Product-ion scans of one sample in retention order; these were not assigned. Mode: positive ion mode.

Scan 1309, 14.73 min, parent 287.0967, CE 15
ions <- data.frame(productMz = c(128.8710, 132.9038, 144.0993, 188.8757, 190.9332, 200.7999, 201.8636, 201.8903, 209.8712, 210.8685, 212.8652, 219.8927, 227.8813, 229.8720, 229.8815, 236.1235, 242.0814, 250.8909),
  RelativeIntensity = c(10, 39, 21, 11, 14, 13, 10, 17, 100, 13, 12, 11, 13, 10, 12, 15, 16, 10))

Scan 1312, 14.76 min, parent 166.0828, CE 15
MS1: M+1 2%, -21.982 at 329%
ions <- data.frame(productMz = c(109.1663),
  RelativeIntensity = c(100))

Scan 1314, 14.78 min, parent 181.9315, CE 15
ions <- data.frame(productMz = c(100.9320, 100.9555, 115.0523, 121.0778, 122.9498, 124.9097, 126.0924, 127.1130, 128.8760, 129.0125, 132.8385, 147.0407, 161.8700),
  RelativeIntensity = c(52, 55, 58, 42, 45, 79, 47, 87, 100, 68, 84, 47, 50))

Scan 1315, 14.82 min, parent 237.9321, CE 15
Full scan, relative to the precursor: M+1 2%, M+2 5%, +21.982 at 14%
ions <- data.frame(productMz = c(118.9212, 132.9023, 133.9109, 134.1187, 134.9102, 136.9301, 148.9099, 149.9011, 149.9067, 150.9134, 151.9204, 154.9380, 167.9150, 168.9235, 169.9033, 170.9241, 177.8995, 216.8272),
  RelativeIntensity = c(6, 100, 31, 8, 5, 6, 12, 6, 32, 23, 22, 8, 34, 25, 14, 14, 7, 8))

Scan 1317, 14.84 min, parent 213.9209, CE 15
ions <- data.frame(productMz = c(116.0504, 133.0651, 153.7761, 167.9173),
  RelativeIntensity = c(100, 43, 27, 46))

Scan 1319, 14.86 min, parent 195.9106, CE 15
ions <- data.frame(productMz = c(101.9908, 117.8422, 117.9364, 118.9207, 120.9541, 139.0547, 142.9617, 152.1260, 156.9592, 172.9205, 183.1243, 183.2278, 190.9454),
  RelativeIntensity = c(48, 30, 30, 33, 56, 56, 38, 22, 36, 100, 30, 24, 46))

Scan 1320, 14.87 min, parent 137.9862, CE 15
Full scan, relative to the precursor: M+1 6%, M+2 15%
ions <- data.frame(productMz = c(120.9240),
  RelativeIntensity = c(100))

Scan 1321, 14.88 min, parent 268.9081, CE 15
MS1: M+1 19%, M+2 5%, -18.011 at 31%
ions <- data.frame(productMz = c(133.9086, 134.8901, 134.8999, 148.9032, 166.9304, 167.9172, 174.9612, 178.8192, 180.1872, 185.8843, 200.9392, 203.9214, 204.9245, 213.2006, 216.1372, 220.1204, 223.1066, 228.8907),
  RelativeIntensity = c(58, 58, 56, 64, 100, 82, 78, 62, 78, 51, 71, 75, 47, 71, 96, 47, 49, 51))

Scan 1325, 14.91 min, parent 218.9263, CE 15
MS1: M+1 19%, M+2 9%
ions <- data.frame(productMz = c(116.0553, 116.9097, 116.9474, 132.8990, 132.9064, 136.9315, 138.0551, 138.1168, 148.0841, 151.9201, 166.9151, 167.8670, 169.1145, 177.1366, 177.9496, 195.0533, 198.2172, 206.0172),
  RelativeIntensity = c(42, 38, 32, 60, 52, 100, 45, 56, 40, 48, 38, 40, 38, 38, 48, 32, 42, 38))

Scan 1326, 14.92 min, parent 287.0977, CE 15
ions <- data.frame(productMz = c(106.0752, 132.9048, 133.0829, 134.8943, 150.9129, 157.8712, 168.8787, 172.8600, 175.0285, 193.8731, 209.8737, 211.8715, 220.8726, 227.8983, 229.8695, 230.8837, 247.8764, 250.8988),
  RelativeIntensity = c(18, 30, 34, 14, 23, 17, 15, 29, 14, 22, 100, 17, 14, 16, 26, 15, 18, 14))

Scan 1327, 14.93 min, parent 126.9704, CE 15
ions <- data.frame(productMz = c(127.0392),
  RelativeIntensity = c(100))

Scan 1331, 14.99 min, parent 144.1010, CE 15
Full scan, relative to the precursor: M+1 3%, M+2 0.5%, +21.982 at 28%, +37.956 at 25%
ions <- data.frame(productMz = c(113.1064, 119.9574, 122.0540, 139.0288, 140.9202, 144.1001),
  RelativeIntensity = c(27, 51, 29, 29, 26, 100))

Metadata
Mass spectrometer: Waters SYNAPT G2-S
